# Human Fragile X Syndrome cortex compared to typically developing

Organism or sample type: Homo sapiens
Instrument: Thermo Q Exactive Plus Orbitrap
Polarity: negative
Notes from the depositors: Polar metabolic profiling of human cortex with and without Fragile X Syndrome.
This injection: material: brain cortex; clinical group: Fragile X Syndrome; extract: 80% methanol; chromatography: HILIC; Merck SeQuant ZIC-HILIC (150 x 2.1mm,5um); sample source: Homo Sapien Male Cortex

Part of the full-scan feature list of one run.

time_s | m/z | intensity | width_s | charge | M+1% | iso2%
105 | 342.135 | 3.5e4 | 22 | - | - | -
106 | 269.139 | 2.5e5 | 10 | 1 | 17 | -
106 | 582.342 | 1.7e5 | 25 | - | - | -
106 | 496.270 | 1.2e5 | 20 | 1 | 30 | -
106 | 586.638 | 1.0e5 | 6 | 3 | 82 | -
106 | 377.233 | 4.9e4 | 17 | - | - | -
106 | 453.282 | 4.4e4 | 22 | - | - | -
106 | 227.165 | 3.9e4 | 14 | - | - | -
106 | 298.148 | 3.4e4 | 13 | - | - | -
106 | 501.285 | 3.0e4 | 19 | - | - | -
106 | 622.303 | 2.9e4 | 26 | - | - | -
107 | 480.310 | 2.0e5 | 29 | 1 | 32 | -
107 | 351.218 | 1.9e5 | 16 | - | - | -
107 | 152.995 | 8.1e4 | 29 | - | - | -
107 | 183.138 | 8.0e4 | 19 | - | - | -
107 | 195.138 | 5.7e4 | 9 | - | - | -
107 | 880.462 | 5.6e4 | 6 | - | - | -
107 | 239.129 | 5.3e4 | 19 | - | - | -
107 | 223.134 | 5.2e4 | 17 | - | - | -
107 | 437.268 | 5.1e4 | 31 | - | - | -
107 | 230.122 | 3.9e4 | 6 | - | - | -
107 | 154.062 | 3.3e4 | 6 | - | - | -
107 | 238.091 | 3.2e4 | 6 | - | - | -
107 | 791.593 | 3.2e4 | 6 | - | - | -
107 | 287.223 | 2.9e4 | 19 | - | - | -
107 | 395.244 | 2.8e4 | 19 | - | - | -
107 | 285.134 | 2.8e4 | 16 | - | - | -
107 | 296.132 | 2.8e4 | 9 | - | - | -
107 | 255.631 | 2.6e5 | 12 | - | - | -
107 | 256.101 | 1.3e5 | 13 | 1 | 20 | -
107 | 255.124 | 3.6e4 | 20 | - | - | -
107 | 586.309 | 2.9e4 | 25 | - | - | -
108 | 209.154 | 2.6e5 | 10 | 1 | 20 | -
108 | 557.330 | 2.1e5 | 21 | 1 | 21 | -
108 | 169.122 | 9.8e4 | 14 | - | - | -
108 | 741.041 | 9.0e4 | 7 | 3 | 97 | -
108 | 391.213 | 7.0e4 | 17 | 1 | 27 | -
108 | 81.301 | 5.0e4 | 7 | - | - | -
108 | 583.346 | 4.7e4 | 30 | - | - | -
108 | 81.375 | 4.1e4 | 6 | - | - | -
